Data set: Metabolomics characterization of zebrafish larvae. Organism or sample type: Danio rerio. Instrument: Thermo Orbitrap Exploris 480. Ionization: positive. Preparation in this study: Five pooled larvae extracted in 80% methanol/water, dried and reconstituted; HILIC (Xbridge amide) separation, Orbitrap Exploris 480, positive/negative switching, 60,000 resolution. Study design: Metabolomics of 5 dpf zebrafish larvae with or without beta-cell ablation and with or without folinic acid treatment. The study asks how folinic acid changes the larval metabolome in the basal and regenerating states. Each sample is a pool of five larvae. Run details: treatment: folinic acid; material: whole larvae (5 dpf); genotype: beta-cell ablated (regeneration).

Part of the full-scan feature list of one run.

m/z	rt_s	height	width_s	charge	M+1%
119.084	423	5.9e5	7	-	-
236.163	423	4.4e5	4	-	-
273.121	423	3.1e5	5	-	-
153.055	423	2.4e5	7	-	-
249.181	423	1.9e5	3	-	-
205.071	423	1.9e5	6	-	-
407.118	423	1.8e5	4	-	-
414.140	423	1.4e5	5	-	-
176.092	423	1.2e5	4	-	-
287.061	423	1.1e5	3	-	-
162.076	423	3.2e5	6	-	-
149.060	423	3.1e5	6	-	-
102.128	423	1.2e5	7	-	-
169.093	423	9.3e4	7	-	-
303.039	423	8.8e4	4	-	-
329.182	424	9.1e4	6	-	-
295.129	425	3.8e5	11	-	-
118.094	425	3.5e5	8	-	-
118.096	425	2.2e5	6	-	-
352.103	425	1.5e5	10	-	-
371.084	425	1.1e5	16	-	-
183.078	425	4.9e5	3	-	-
296.084	425	4.7e5	3	-	-
244.177	425	8.8e4	5	-	-
401.102	426	2.1e5	3	-	-
82.053	426	1.9e5	7	-	-
91.054	426	1.8e5	5	-	-
406.111	426	1.6e5	3	-	-
198.065	426	1.5e5	7	-	-
264.072	426	9.5e4	5	-	-
317.172	426	8.4e4	7	-	-
192.109	427	5.4e5	5	-	-
839.187	427	5.3e5	4	-	-
361.140	427	3.8e5	5	-	-
107.049	427	2.1e5	6	-	-
150.112	427	2.1e5	4	-	-
286.108	427	1.9e5	4	-	-
280.049	427	1.7e5	6	-	-
206.081	427	1.7e5	7	-	-
345.043	427	1.6e5	5	-	-
198.018	427	1.5e5	4	-	-
181.080	427	1.4e5	4	-	-
183.062	427	1.4e5	14	-	-
360.213	427	1.3e5	6	-	-
120.057	427	1.2e5	3	-	-
198.113	427	1.1e5	7	-	-
193.073	427	1.1e5	7	-	-
72.081	428	3.8e5	3	-	-
223.108	428	1.9e5	7	-	-
121.065	428	8.9e4	5	-	-
509.143	428	8.0e4	5	-	-
99.092	428	7.8e4	16	-	-
127.098	428	1.1e5	5	-	-
166.053	428	9.9e4	10	-	-
199.039	428	9.2e4	13	-	-
682.140	429	3.9e5	3	-	-
148.004	429	3.7e5	6	-	-
174.113	429	3.1e5	6	-	-
387.036	429	2.3e5	3	-	-
807.156	429	2.3e5	3	-	-
523.049	429	2.0e5	5	-	-
127.021	429	1.6e5	3	-	-
163.978	429	1.2e5	5	-	-
201.123	429	1.2e5	7	-	-
363.155	429	1.1e5	3	-	-
684.138	429	8.2e4	3	-	-
295.165	429	7.8e4	7	-	-
158.154	430	3.2e5	5	-	-
334.140	430	2.6e5	5	-	-
253.033	430	2.3e5	4	-	-
167.048	430	2.3e5	5	-	-
773.077	430	2.1e5	5	-	-
398.034	430	2.1e5	5	-	-
300.108	430	1.9e5	9	-	-
512.308	430	1.8e5	14	-	-
413.998	430	1.4e5	4	-	-
108.011	430	1.2e5	4	-	-
253.118	430	1.1e5	8	-	-
562.251	430	1.0e5	4	-	-
564.231	430	1.0e5	4	-	-
116.070	430	3.7e5	2	-	-
501.066	430	1.9e5	3	-	-
493.130	430	1.2e5	3	-	-
249.115	431	5.9e5	4	-	-
795.170	431	4.6e5	5	-	-
281.113	431	4.2e5	5	-	-
358.136	431	3.6e5	3	-	-
122.093	431	2.6e5	6	-	-
239.106	431	2.5e5	7	-	-
123.103	431	1.8e5	6	-	-
822.227	431	1.6e5	4	-	-
233.077	431	1.5e5	3	-	-
302.211	431	1.5e5	11	-	-
85.029	431	1.3e5	4	-	-
198.037	431	1.2e5	3	-	-
316.187	431	1.2e5	20	-	-
436.117	431	9.6e4	3	-	-
288.075	432	5.7e5	7	-	-
378.133	432	5.4e5	4	-	-
319.100	432	4.6e5	3	-	-
273.144	432	3.3e5	5	-	-
176.055	432	3.2e5	3	-	-
552.106	432	2.9e5	3	-	-
260.161	432	2.8e5	8	-	-
206.066	432	2.7e5	4	-	-
279.156	432	2.7e5	6	-	-
301.089	432	2.5e5	3	-	-
555.824	432	2.4e5	4	2	59
263.087	432	2.4e5	4	-	-
117.074	432	2.3e5	3	-	-
205.121	432	2.1e5	4	-	-
156.032	432	2.1e5	5	-	-
391.158	432	1.9e5	3	-	-
457.112	432	1.8e5	4	-	-
377.242	432	1.4e5	6	-	-
252.073	432	1.4e5	5	-	-
259.092	432	1.2e5	3	-	-
359.123	432	1.2e5	6	-	-
794.166	432	1.1e5	7	-	-
135.102	432	1.1e5	13	-	-
407.118	432	9.6e4	5	-	-
152.057	432	9.6e4	14	-	-
184.125	432	9.6e4	5	-	-
126.104	432	9.4e4	5	-	-
74.024	432	9.0e4	5	-	-
288.065	432	8.0e4	3	-	-
270.064	432	7.9e4	4	-	-
233.150	432	7.1e5	5	1	8
374.131	432	5.2e5	3	-	-
229.105	432	4.5e5	7	-	-
475.240	432	4.4e5	4	1	19
384.115	432	2.9e5	3	-	-
118.081	432	2.8e5	3	-	-
76.088	432	1.9e5	5	-	-
304.114	432	1.5e5	3	-	-
478.157	432	1.3e5	3	-	-
327.130	432	1.2e5	3	-	-
306.075	432	1.2e5	3	-	-
223.054	432	9.9e4	13	-	-
347.094	433	7.2e5	5	-	-
364.129	433	6.2e5	3	-	-
141.066	433	5.6e5	11	-	-
458.225	433	5.0e5	5	1	18
788.367	433	3.2e5	3	1	34
302.121	433	2.8e5	3	-	-
802.383	433	2.7e5	3	1	37
215.018	433	2.5e5	4	-	-
555.278	433	2.4e5	4	-	-
332.182	433	1.9e5	7	-	-
116.064	433	1.8e5	5	-	-
118.082	433	1.7e5	3	-	-
197.078	433	1.6e5	6	-	-
304.010	433	1.5e5	5	-	-
178.059	433	1.5e5	4	-	-
360.126	433	1.5e5	4	-	-
530.246	433	1.4e5	3	-	-
346.197	433	1.3e5	3	1	34
346.090	433	1.3e5	6	-	-
318.123	433	1.1e5	3	-	-
348.177	433	9.1e4	8	-	-
501.229	433	8.2e4	3	-	-
237.135	433	8.1e4	6	-	-
288.142	434	6.9e5	3	-	-
311.124	434	6.8e5	4	1	11
165.051	434	4.3e5	5	-	-
390.187	434	4.1e5	3	-	-
378.205	434	3.6e5	4	-	-
678.342	434	3.6e5	4	-	-
305.098	434	3.2e5	3	-	-
175.108	434	2.7e5	5	-	-
318.166	434	2.7e5	5	-	-
473.224	434	2.1e5	5	-	-
279.101	434	1.7e5	5	-	-
546.277	434	1.6e5	3	-	-
344.182	434	1.6e5	5	-	-
401.061	434	1.4e5	3	-	-
677.339	434	1.2e5	3	-	-
146.064	434	1.2e5	9	-	-
367.129	434	1.0e5	3	-	-
376.172	434	9.9e4	8	-	-
523.164	434	9.7e4	4	-	-
377.202	434	9.7e4	4	-	-
343.161	434	9.7e4	3	-	-
557.151	434	9.5e4	4	-	-
287.138	434	9.2e4	3	-	-
310.113	434	4.6e5	4	-	-
304.137	434	3.8e5	3	-	-
274.175	434	3.6e5	4	-	-
138.055	434	3.5e5	6	-	-
556.261	434	3.3e5	4	1	26
213.123	434	3.0e5	6	-	-
292.125	434	2.9e5	3	-	-
461.224	434	2.8e5	4	-	-
703.169	434	2.7e5	3	-	-
274.092	434	2.3e5	4	-	-
587.267	434	2.0e5	4	-	-
372.151	434	1.8e5	3	-	-
292.103	434	1.2e5	4	-	-
842.427	434	1.1e5	5	1	54
273.102	434	1.0e5	10	-	-
